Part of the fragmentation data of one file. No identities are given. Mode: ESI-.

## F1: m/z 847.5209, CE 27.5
59.014 | 0.23;
61.988 | 0.07;
165.128 | 0.13;
247.207 | 0.07;
253.093 | 0.06;
273.186 | 0.05;
277.217 | 0.49;
278.221 | 0.06;
291.196 | 1.00;
292.200 | 0.08

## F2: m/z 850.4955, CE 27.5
61.988 | 1.00

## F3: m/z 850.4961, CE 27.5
61.988 | 1.00

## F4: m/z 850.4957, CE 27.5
61.988 | 1.00;
69.185 | 0.02

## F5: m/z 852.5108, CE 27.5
61.988 | 1.00

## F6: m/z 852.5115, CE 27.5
61.988 | 1.00

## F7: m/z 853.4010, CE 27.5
119.050 | 0.54;
163.040 | 1.00;
164.043 | 0.05;
307.084 | 0.02;
311.168 | 0.03;
325.092 | 0.02;
413.124 | 0.03;
431.135 | 0.11;
585.306 | 0.02;
691.348 | 0.03

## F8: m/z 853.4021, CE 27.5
119.050 | 0.72;
120.054 | 0.03;
163.040 | 1.00;
164.043 | 0.05;
269.081 | 0.02;
325.093 | 0.03;
431.134 | 0.05;
585.306 | 0.05

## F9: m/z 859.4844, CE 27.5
146.037 | 0.20;
159.045 | 0.22;
187.040 | 0.40;
188.048 | 0.38;
269.118 | 0.18;
295.134 | 0.25;
313.144 | 1.00;
331.155 | 0.25;
567.244 | 0.58;
827.458 | 0.69

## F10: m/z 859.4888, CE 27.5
146.037 | 0.13;
159.045 | 0.22;
187.040 | 0.32;
188.048 | 0.32;
269.118 | 0.15;
277.217 | 0.20;
313.145 | 1.00;
567.244 | 0.23;
827.459 | 0.53;
828.461 | 0.13

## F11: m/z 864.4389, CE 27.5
61.988 | 1.00;
123.045 | 0.03;
153.055 | 0.02

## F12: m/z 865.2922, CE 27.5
61.988 | 0.70;
210.069 | 0.86;
225.092 | 0.23;
241.050 | 0.34;
241.087 | 0.21;
255.066 | 0.22;
466.142 | 0.45;
481.165 | 0.91;
643.218 | 1.00;
644.222 | 0.22

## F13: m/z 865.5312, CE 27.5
61.988 | 0.26;
71.014 | 0.04;
197.118 | 0.05;
235.082 | 0.09;
253.093 | 0.19;
277.217 | 1.00;
278.221 | 0.08;
291.197 | 0.20;
309.207 | 0.55;
310.210 | 0.05

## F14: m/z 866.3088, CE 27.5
61.988 | 1.00

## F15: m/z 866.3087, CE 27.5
61.988 | 1.00

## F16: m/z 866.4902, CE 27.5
61.988 | 1.00

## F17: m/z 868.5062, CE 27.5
61.988 | 1.00

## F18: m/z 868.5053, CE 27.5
61.988 | 1.00

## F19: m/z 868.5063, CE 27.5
61.988 | 1.00

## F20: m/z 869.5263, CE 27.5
84.022 | 0.02;
97.066 | 0.08;
171.103 | 0.08;
193.123 | 0.11;
225.149 | 0.16;
243.160 | 0.06;
291.196 | 0.04;
341.233 | 1.00;
342.236 | 0.10

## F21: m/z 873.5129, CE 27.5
61.027 | 0.27;
61.988 | 1.00;
143.953 | 0.27;
227.201 | 0.86;
277.217 | 1.00;
341.233 | 0.77;
779.533 | 0.32

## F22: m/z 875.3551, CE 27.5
119.050 | 1.00;
120.054 | 0.04;
163.040 | 0.90;
164.044 | 0.04;
325.093 | 0.16;
549.255 | 0.05

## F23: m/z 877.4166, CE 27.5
111.082 | 0.07;
165.056 | 0.47;
197.118 | 0.25;
291.196 | 0.07;
309.207 | 0.36;
343.097 | 0.13;
371.091 | 0.13;
386.115 | 0.35;
401.139 | 1.00;
402.142 | 0.12

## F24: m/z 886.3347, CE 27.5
61.988 | 1.00

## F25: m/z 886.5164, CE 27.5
61.988 | 1.00

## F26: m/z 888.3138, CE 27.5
61.988 | 1.00;
535.218 | 0.05;
577.227 | 0.02

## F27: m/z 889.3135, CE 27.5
161.134 | 0.25;
187.113 | 0.06;
205.123 | 0.50;
249.113 | 0.28;
309.135 | 0.06;
367.176 | 0.07;
517.208 | 1.00;
518.211 | 0.17;
577.229 | 0.43;
578.232 | 0.09

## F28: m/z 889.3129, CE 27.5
161.134 | 0.55;
205.123 | 0.55;
249.113 | 0.36;
309.134 | 0.07;
367.176 | 0.10;
517.207 | 1.00;
518.210 | 0.16;
535.218 | 0.25;
577.228 | 0.61;
578.233 | 0.13

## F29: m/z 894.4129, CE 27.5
78.959 | 0.59;
129.019 | 0.70;
152.996 | 0.54;
163.040 | 1.00;
255.233 | 0.92;
256.236 | 0.60;
483.279 | 0.52;
484.273 | 0.51;
621.971 | 0.64;
831.481 | 0.59

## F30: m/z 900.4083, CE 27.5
62.985 | 0.56;
89.024 | 0.77;
113.024 | 0.71;
211.134 | 0.92;
229.237 | 0.73;
300.341 | 0.57;
309.206 | 1.00;
397.135 | 0.77;
505.244 | 0.52;
559.190 | 0.89

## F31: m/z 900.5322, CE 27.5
70.914 | 0.96;
71.014 | 0.38;
78.959 | 0.41;
80.965 | 0.36;
81.059 | 0.32;
81.089 | 0.37;
96.960 | 0.52;
116.928 | 1.00;
214.861 | 0.35

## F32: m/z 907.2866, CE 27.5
119.050 | 1.00;
120.054 | 0.04;
163.040 | 0.94;
164.043 | 0.04;
241.050 | 0.06;
256.074 | 0.04;
325.092 | 0.13;
419.134 | 0.04

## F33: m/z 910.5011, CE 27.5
67.061 | 0.58;
105.019 | 0.82;
229.071 | 0.91;
279.345 | 1.00;
471.034 | 0.71;
525.446 | 0.73;
620.934 | 0.85;
672.773 | 0.77;
732.901 | 0.75

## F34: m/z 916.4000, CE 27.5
65.998 | 0.03;
164.015 | 0.02;
164.999 | 0.06;
208.004 | 1.00;
209.010 | 0.05;
223.028 | 0.10;
402.086 | 0.21

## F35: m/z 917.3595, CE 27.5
99.081 | 0.02;
123.045 | 0.02;
127.077 | 0.03;
198.069 | 0.09;
225.056 | 0.02;
226.064 | 0.69;
227.067 | 0.04;
241.087 | 1.00;
242.090 | 0.07;
457.171 | 0.10

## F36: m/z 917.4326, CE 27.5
134.037 | 0.61;
149.061 | 0.09;
178.027 | 0.16;
193.050 | 1.00;
255.233 | 0.11;
277.217 | 0.76;
341.103 | 0.05;
455.278 | 0.08;
483.274 | 0.08;
649.338 | 0.16

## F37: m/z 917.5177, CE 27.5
78.959 | 0.11;
152.996 | 0.20;
227.032 | 0.03;
255.233 | 1.00;
256.236 | 0.07;
433.236 | 0.02;
483.272 | 0.83;
484.276 | 0.09

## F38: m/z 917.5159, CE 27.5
78.959 | 0.11;
152.996 | 0.21;
227.033 | 0.03;
255.233 | 1.00;
256.236 | 0.05;
483.273 | 0.78;
484.276 | 0.07

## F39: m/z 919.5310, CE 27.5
96.960 | 0.64;
265.148 | 1.00;
266.151 | 0.05

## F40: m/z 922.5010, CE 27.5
64.093 | 0.02;
99.926 | 0.14;
114.934 | 0.05;
116.929 | 1.00;
143.083 | 0.02;
240.941 | 0.02;
264.014 | 0.02;
313.826 | 0.02;
353.403 | 0.03;
394.155 | 0.03

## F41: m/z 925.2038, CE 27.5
227.035 | 0.33;
243.030 | 0.18;
255.030 | 0.44;
271.025 | 0.20;
284.033 | 0.44;
285.040 | 0.27;
314.043 | 0.36;
447.093 | 1.00;
448.096 | 0.10;
477.104 | 0.92

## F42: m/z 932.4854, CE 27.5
101.025 | 0.53;
211.133 | 1.00;
212.137 | 0.56;
213.140 | 0.71;
255.232 | 0.51;
277.219 | 0.76;
278.221 | 0.70;
307.869 | 0.61;
397.133 | 0.62;
468.995 | 0.54

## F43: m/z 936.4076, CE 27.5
99.138 | 0.09;
123.046 | 0.14;
163.020 | 0.10;
175.024 | 0.15;
268.252 | 0.10;
501.309 | 0.58;
519.314 | 0.23;
561.328 | 1.00;
562.335 | 0.13;
936.410 | 0.29

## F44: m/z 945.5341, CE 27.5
78.959 | 0.54;
96.970 | 0.06;
150.980 | 0.02;
152.996 | 1.00;
171.006 | 0.04;
431.220 | 0.30;
432.223 | 0.02

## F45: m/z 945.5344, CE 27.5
78.959 | 0.51;
96.970 | 0.06;
152.996 | 1.00;
171.006 | 0.04;
255.233 | 0.03;
291.196 | 0.02;
397.135 | 0.06;
431.220 | 0.34;
432.223 | 0.03

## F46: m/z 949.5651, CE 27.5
78.959 | 0.55;
96.970 | 0.07;
150.980 | 0.02;
152.996 | 1.00;
171.006 | 0.04;
433.236 | 0.36;
434.238 | 0.03

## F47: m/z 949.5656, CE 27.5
78.959 | 0.52;
96.970 | 0.06;
152.996 | 1.00;
171.006 | 0.04;
433.236 | 0.35;
434.239 | 0.03

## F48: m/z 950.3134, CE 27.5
123.045 | 0.10;
127.076 | 0.10;
153.056 | 0.40;
171.066 | 0.16;
179.055 | 0.10;
439.161 | 0.91;
440.163 | 0.15;
619.223 | 1.00;
620.229 | 0.07;
950.310 | 0.17

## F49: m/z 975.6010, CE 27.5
78.959 | 0.14;
142.998 | 0.03;
152.996 | 0.19;
174.017 | 0.03;
211.133 | 0.09;
255.233 | 1.00;
256.236 | 0.04;
277.217 | 0.07;
483.273 | 0.67;
484.273 | 0.04

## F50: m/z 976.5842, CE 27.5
77.888 | 0.86;
101.053 | 0.96;
144.097 | 0.79;
397.134 | 0.92;
724.708 | 1.00

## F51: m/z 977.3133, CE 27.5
88.988 | 1.00

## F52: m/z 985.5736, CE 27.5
71.014 | 0.04;
153.129 | 0.04;
181.123 | 0.03;
247.207 | 0.04;
277.217 | 0.08;
291.196 | 0.25;
309.207 | 1.00;
310.210 | 0.06;
397.135 | 0.11;
415.146 | 0.04

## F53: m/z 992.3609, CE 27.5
106.066 | 0.76;
150.056 | 0.62;
164.072 | 0.17;
192.066 | 0.10;
194.046 | 0.19;
236.056 | 0.05;
296.077 | 0.04;
356.098 | 1.00;
357.101 | 0.04;
518.151 | 0.05

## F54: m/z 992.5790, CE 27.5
98.199 | 1.00;
132.306 | 0.57;
270.781 | 0.56;
316.459 | 0.67;
337.804 | 0.59;
482.688 | 0.68

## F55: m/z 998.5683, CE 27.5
69.780 | 1.00;
85.218 | 0.22;
89.516 | 0.17;
216.395 | 0.19;
597.470 | 0.20;
734.780 | 0.20

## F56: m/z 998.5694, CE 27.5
75.933 | 1.00;
215.867 | 0.81;
347.409 | 0.71;
381.446 | 0.83;
545.023 | 1.00;
907.463 | 0.99

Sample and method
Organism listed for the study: Bletilla striata
Mass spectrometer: Q Exactive
Project: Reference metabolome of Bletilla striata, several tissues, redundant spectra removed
